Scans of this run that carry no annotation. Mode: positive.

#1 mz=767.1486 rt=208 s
# HIGH (> 30 %)
411.038 177.055
# MID (10–30 %)
333.730 393.026 345.006 746.243 379.033 333.768 420.988
# LOW (≤ 10 %)
333.006 309.007 82.920 449.119 538.777 271.070 87.904 99.083

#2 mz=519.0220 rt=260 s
# HIGH (> 30 %)
519.023 374.980
# MID (10–30 %)
452.993 416.991 299.061 392.990 388.958 443.003 167.055
# LOW (≤ 10 %)
415.981 440.988 428.991 415.038 73.048 482.996 91.058 204.067

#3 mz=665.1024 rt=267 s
# HIGH (> 30 %)
619.098 361.023 487.055
# MID (10–30 %)
517.065 219.018 237.028 403.033
# LOW (≤ 10 %)
343.014 379.032 469.043 325.005 330.100

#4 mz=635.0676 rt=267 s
# HIGH (> 30 %)
503.027
# MID (10–30 %)
400.996 436.997 358.985
# LOW (≤ 10 %)
376.993 277.001 412.995 502.018 291.016

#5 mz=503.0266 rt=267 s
# HIGH (> 30 %)
503.028 358.985 436.996 400.995
# MID (10–30 %)
376.995 372.964 412.995 424.996
# LOW (≤ 10 %)
427.009 467.006 399.987 496.095 340.978 299.062 422.974 375.988 192.054 266.207

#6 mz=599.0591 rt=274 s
# HIGH (> 30 %)
358.985 376.995 400.996 436.995
# MID (10–30 %)
382.000 412.995 517.007
# LOW (≤ 10 %)
455.006 428.988 440.988 287.055 535.020

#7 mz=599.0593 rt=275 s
# HIGH (> 30 %)
358.985 376.995 400.996 436.995
# MID (10–30 %)
382.000 412.996 455.009
# LOW (≤ 10 %)
535.015 517.006 340.977 440.990 558.036 287.055

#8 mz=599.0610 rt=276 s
# HIGH (> 30 %)
358.985 376.996 400.995 436.995
# MID (10–30 %)
412.997 382.002
# LOW (≤ 10 %)
517.009 455.007 440.993 535.018 287.056 340.977 558.031 375.987 428.991

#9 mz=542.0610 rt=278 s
# HIGH (> 30 %)
361.023
# MID (10–30 %)
379.035 343.014 403.034 413.017 385.024 287.055
# LOW (≤ 10 %)
333.707 333.767 82.934 130.004 391.201 80.106 150.033 59.963

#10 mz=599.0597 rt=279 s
# HIGH (> 30 %)
358.985 376.995 400.996
# MID (10–30 %)
436.996 412.995 382.003
# LOW (≤ 10 %)
517.006 535.016 455.006 440.991 340.977 558.036 287.055 428.990 375.988

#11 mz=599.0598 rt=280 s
# HIGH (> 30 %)
358.985 376.995 400.995 436.995
# MID (10–30 %)
412.997 382.002
# LOW (≤ 10 %)
455.007 517.007 340.977 287.056 440.990 535.017 558.034 375.988

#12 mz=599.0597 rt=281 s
# HIGH (> 30 %)
358.985 376.995 400.995
# MID (10–30 %)
436.995 412.995 382.000
# LOW (≤ 10 %)
517.008 455.005 440.990 340.978 535.016 287.056 428.990

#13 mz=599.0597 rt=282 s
# HIGH (> 30 %)
358.985 376.996 400.996 436.996
# MID (10–30 %)
412.997 382.001 517.007 455.006
# LOW (≤ 10 %)
340.978 440.990 535.020 287.056 428.989 419.007

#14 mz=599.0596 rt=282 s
# HIGH (> 30 %)
358.985 376.995 400.996
# MID (10–30 %)
436.996 412.996 382.002
# LOW (≤ 10 %)
517.009 535.018 455.007 440.988 340.977 287.054 428.991 489.195 333.727

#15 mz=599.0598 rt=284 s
# HIGH (> 30 %)
358.985 376.996 400.995
# MID (10–30 %)
436.996 382.002 412.996 517.007
# LOW (≤ 10 %)
455.008 558.036 340.977 287.055 535.019

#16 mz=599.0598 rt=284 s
# HIGH (> 30 %)
358.985 376.995 400.996 436.995
# MID (10–30 %)
382.001 412.994 455.005
# LOW (≤ 10 %)
535.018 517.008 340.974 428.990 440.992 456.987 333.730 287.053

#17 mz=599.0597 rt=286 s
# HIGH (> 30 %)
358.985 376.995 400.996 436.996
# MID (10–30 %)
412.996 382.002 517.010
# LOW (≤ 10 %)
558.036 535.017 455.006 440.993 287.058 340.974 428.992 333.724 456.986 431.010 386.979 459.007

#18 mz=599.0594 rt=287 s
# HIGH (> 30 %)
358.985 376.995 400.995
# MID (10–30 %)
436.996 412.997 382.003 455.006
# LOW (≤ 10 %)
535.019 287.056 517.007 428.989 333.731 340.975 518.692 333.764

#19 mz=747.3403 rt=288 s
# HIGH (> 30 %)
365.106 571.089 747.342
# MID (10–30 %)
405.223
# LOW (≤ 10 %)
738.196 348.216 444.360 287.056 60.064 277.936 84.994 129.862 150.049 135.101 67.001

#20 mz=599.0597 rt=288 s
# HIGH (> 30 %)
358.985 376.996 489.195 400.995
# MID (10–30 %)
436.996 412.996 382.001 517.009
# LOW (≤ 10 %)
455.006 340.976 535.017 287.055 375.989

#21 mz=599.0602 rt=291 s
# HIGH (> 30 %)
358.985 376.996 400.995
# MID (10–30 %)
436.995 412.994 382.000 455.005
# LOW (≤ 10 %)
333.727 340.977 333.761 428.989 440.993 535.022 517.005 558.033 287.053 442.771 386.980 548.016 498.989 550.568 423.074

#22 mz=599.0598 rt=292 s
# HIGH (> 30 %)
358.985 376.996 400.995
# MID (10–30 %)
436.995 382.001 412.996 517.009
# LOW (≤ 10 %)
333.700 287.056 455.002 340.973 427.010 333.734 428.992 386.981 396.995 375.991 416.982

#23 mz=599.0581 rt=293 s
# HIGH (> 30 %)
358.985 376.995 400.996 436.996
# MID (10–30 %)
412.996 427.010 373.001 382.002 333.698 396.019 391.012
# LOW (≤ 10 %)
333.732 550.844 455.008 272.254 260.080 203.215 168.150 517.028

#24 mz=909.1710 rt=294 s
# HIGH (> 30 %)
271.060 287.055 447.094
# MID (10–30 %)
463.085
# LOW (≤ 10 %)
301.070 747.815 789.230

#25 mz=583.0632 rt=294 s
# HIGH (> 30 %)
342.990 361.000 385.000 421.000
# MID (10–30 %)
397.001 366.007
# LOW (≤ 10 %)
439.012 424.995 501.014 271.060 324.982 412.996 519.025 542.040

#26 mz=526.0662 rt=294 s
# HIGH (> 30 %)
345.028
# MID (10–30 %)
327.018 363.038 369.029 387.038 397.025
# LOW (≤ 10 %)
271.061 513.295 330.739 97.908 252.178 52.978

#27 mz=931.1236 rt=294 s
# HIGH (> 30 %)
579.059 345.029
# MID (10–30 %)
597.072 271.060 327.018 363.039 387.040 747.811
# LOW (≤ 10 %)
643.505 447.089 411.667 477.514 567.826 441.486 83.086 117.117

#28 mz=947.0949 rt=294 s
# HIGH (> 30 %)
595.030
# MID (10–30 %)
771.061 594.024
# LOW (≤ 10 %)
342.990 385.001 361.000 271.059 333.708

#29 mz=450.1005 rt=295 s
# HIGH (> 30 %)
272.064 274.069 273.066 271.060
# MID (10–30 %)
450.101

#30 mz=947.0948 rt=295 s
# HIGH (> 30 %)
595.031
# MID (10–30 %)
594.026 771.059
# LOW (≤ 10 %)
342.992 397.001 271.062 385.001 420.999

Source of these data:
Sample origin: Harpagophytum procumbens
MS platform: Orbitrap Fusion
This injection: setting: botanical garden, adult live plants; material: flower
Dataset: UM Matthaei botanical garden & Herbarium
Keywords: Plant peptides
